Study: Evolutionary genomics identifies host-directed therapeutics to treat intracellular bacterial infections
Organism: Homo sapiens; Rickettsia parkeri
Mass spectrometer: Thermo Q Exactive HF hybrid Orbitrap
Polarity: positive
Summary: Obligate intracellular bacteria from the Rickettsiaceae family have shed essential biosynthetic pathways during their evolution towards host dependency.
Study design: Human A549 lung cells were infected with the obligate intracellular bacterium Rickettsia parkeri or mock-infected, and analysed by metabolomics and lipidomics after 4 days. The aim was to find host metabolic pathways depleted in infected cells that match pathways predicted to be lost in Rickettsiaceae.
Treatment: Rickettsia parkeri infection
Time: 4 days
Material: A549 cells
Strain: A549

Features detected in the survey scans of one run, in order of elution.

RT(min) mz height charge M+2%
10.35 1458.042 5.5e6 1 42
10.35 836.762 1.0e7 1 -
10.35 1480.020 4.0e6 1 50
10.36 928.831 5.4e6 - -
10.36 603.535 3.6e6 - -
10.36 778.728 3.2e6 - -
10.36 1005.867 1.6e6 - -
10.36 877.781 8.9e5 - -
10.37 873.874 1.2e6 - -
10.38 956.807 8.9e6 1 28
10.38 805.747 2.1e6 - -
10.38 839.710 1.4e6 1 -
10.38 488.406 1.4e6 - -
10.38 1058.911 1.2e6 1 -
10.38 872.305 9.5e5 - -
10.38 930.792 3.9e6 1 -
10.38 905.779 2.9e6 - -
10.38 604.538 1.3e6 1 -
10.38 1044.896 1.1e6 1 -
10.38 664.588 9.4e5 - -
10.38 480.280 8.2e5 - -
10.39 599.504 8.7e5 - -
10.41 1501.084 2.9e6 1 47
10.41 979.772 1.1e6 - -
10.41 224.943 1.1e6 - -
10.42 983.883 9.7e6 1 11
10.42 893.699 1.7e6 - -
10.42 898.682 1.5e6 - -
10.42 509.493 1.5e6 - -
10.42 941.832 1.2e6 - -
10.42 920.719 1.1e6 1 -
10.44 301.798 2.8e6 - -
10.44 878.726 4.3e6 - -
10.44 954.846 3.8e6 1 -
10.44 938.858 1.9e6 1 -
10.44 972.886 9.4e5 - -
10.45 936.801 8.7e6 1 -
10.45 1008.895 7.1e6 1 31
10.45 865.726 2.8e6 1 -
10.45 965.876 2.5e6 - -
10.45 859.715 2.1e6 - -
10.45 224.699 2.0e6 - -
10.45 224.692 1.7e6 - -
10.45 919.715 1.5e6 - -
10.45 224.950 1.3e6 - -
10.45 860.730 1.2e6 - -
10.45 1437.054 1.0e6 - -
10.45 899.686 9.0e5 - -
10.46 994.880 7.6e6 1 28
10.46 929.758 6.5e6 1 21
10.46 742.651 2.1e6 1 -
10.46 891.741 1.4e6 1 -
10.46 945.729 1.1e6 1 -
10.46 231.203 9.9e5 - -
10.46 535.509 3.2e6 1 -
10.46 716.635 1.8e6 1 -
10.46 828.747 1.5e6 - -
10.46 911.745 1.5e6 - -
10.46 521.513 1.4e6 - -
10.46 609.525 1.1e6 - -
10.46 1464.071 1.1e6 1 -
10.46 1036.918 8.1e5 - -
10.47 885.731 4.8e6 1 21
10.47 964.870 3.5e6 - -
10.47 1028.853 1.4e6 1 -
10.47 921.805 1.1e6 - -
10.48 1000.833 8.3e6 1 -
10.48 982.822 3.9e6 1 38
10.48 962.816 3.8e6 - -
10.48 955.773 2.3e6 - -
10.48 1021.899 2.2e6 1 -
10.48 231.196 1.1e6 - -
10.49 369.352 7.2e6 1 -
10.49 301.789 3.4e6 - -
10.49 548.504 2.0e6 1 -
10.49 801.695 1.3e6 - -
10.49 912.750 8.3e5 - -
10.49 857.829 1.4e6 1 -
10.49 885.861 1.1e6 - -
10.49 561.525 9.8e5 - -
10.49 1046.910 8.3e5 - -
10.50 899.875 6.5e6 1 -
10.50 913.891 4.7e6 1 -
10.50 866.817 4.4e6 1 -
10.50 880.827 4.2e6 1 -
10.50 1020.896 3.2e6 - -
10.50 1263.173 2.5e6 1 -
10.50 843.684 1.2e6 - -
10.50 934.817 1.1e6 - -
10.50 438.379 1.1e6 - -
10.51 827.710 9.9e6 1 -
10.51 828.790 3.9e6 - -
10.51 990.886 1.4e6 - -
10.51 1489.084 1.3e6 1 -
10.51 242.121 1.3e6 - -
10.52 523.472 5.4e6 1 -
10.52 956.807 3.5e6 1 -
10.52 570.548 1.4e6 - -
10.52 822.329 1.3e6 - -
10.52 879.818 5.4e6 - -
10.52 823.173 1.2e6 - -
10.52 838.776 1.1e6 - -
10.53 847.350 1.9e6 - -
10.53 228.105 1.5e6 - -
10.53 824.715 1.4e6 - -
10.53 799.748 1.3e6 - -
10.54 869.699 3.0e6 - -
10.54 850.177 2.7e6 - -
10.54 849.896 1.6e6 - -
10.54 921.858 5.1e6 - -
10.54 826.768 2.9e6 - -
10.54 681.484 1.4e6 - -
10.54 829.720 1.4e6 - -
10.54 229.714 9.2e5 - -
10.56 878.805 1.1e7 - -
10.56 905.835 9.4e6 - -
10.56 551.503 4.4e6 1 -
10.56 849.869 4.1e6 - -
10.56 300.145 2.1e6 - -
10.56 577.519 1.1e7 - -
10.56 604.539 3.0e6 - -
10.56 849.239 2.8e6 1 -
10.56 849.327 1.7e6 - -
10.56 229.709 1.1e6 - -
10.57 870.704 1.6e6 - -
10.58 874.887 6.7e6 - -
10.58 874.866 4.7e6 - -
10.58 935.875 3.9e6 - -
10.58 830.759 3.2e6 - -
10.58 1026.847 3.1e6 1 -
10.58 1046.913 2.1e6 - -
10.58 913.805 1.1e7 - -
10.58 576.507 6.7e6 - -
10.58 876.254 4.3e6 - -
10.58 874.336 1.8e6 - -
10.58 896.718 1.5e6 - -
10.58 988.833 1.4e6 - -
10.58 258.098 9.6e5 - -
10.58 236.212 9.0e5 - -
10.59 961.891 3.1e6 - -
10.59 1079.943 1.1e6 - -
10.59 930.797 9.9e5 - -
10.60 917.830 5.3e6 - -
10.60 578.523 4.6e6 1 -
10.60 875.689 4.0e6 - -
10.60 847.350 1.7e6 - -
10.60 873.301 1.5e6 - -
10.60 805.749 1.2e6 - -
10.61 875.890 4.1e6 - -
10.61 980.845 1.3e6 - -
10.61 1052.866 1.3e6 - -
10.61 603.535 7.7e6 - -
10.61 831.762 1.8e6 - -
10.61 1047.914 1.5e6 - -
10.61 339.289 1.4e6 - -
10.61 952.874 1.1e6 - -
10.62 916.818 1.1e7 - -
10.62 301.797 4.4e6 - -
10.62 874.291 2.2e6 - -
10.63 304.175 1.2e6 - -
10.64 982.822 3.6e6 1 -
10.64 881.743 2.8e6 1 -
10.64 869.780 1.7e6 - -
10.64 547.472 1.6e6 - -
10.64 1452.072 1.3e6 - -
10.65 956.861 5.6e6 1 -
10.65 601.519 3.1e6 1 -
10.65 921.812 1.1e6 - -
10.65 349.205 9.7e5 - -
10.65 875.336 9.1e5 - -
10.66 225.203 2.7e6 - -
10.66 1476.070 1.3e6 - -
10.66 846.755 1.2e6 - -
10.66 393.231 8.1e5 - -
10.66 895.714 2.3e6 - -
10.66 1451.067 1.9e6 - -
10.67 868.777 2.1e6 - -
10.68 894.792 4.1e6 1 -
10.68 1477.083 2.2e6 1 -
10.68 920.807 1.5e6 - -
10.68 956.811 1.3e6 - -
10.69 810.755 2.8e6 1 -
10.69 225.454 1.8e6 - -
10.69 624.640 1.1e6 - -
10.69 865.842 9.4e5 - -
10.69 958.823 6.1e6 1 -
10.69 754.728 1.5e6 1 -
10.69 851.826 1.3e6 - -
10.69 1504.102 1.1e6 - -
10.69 961.836 8.1e5 - -
10.70 905.757 1.1e7 1 -
10.70 921.730 1.8e6 - -
10.71 938.816 8.3e6 1 -
10.71 482.405 9.6e5 - -
10.71 613.559 8.5e5 - -
10.71 225.196 4.2e6 - -
10.71 225.447 2.5e6 - -
10.71 1061.931 1.4e6 - -
10.71 981.789 1.2e6 - -
10.71 900.326 1.2e6 - -
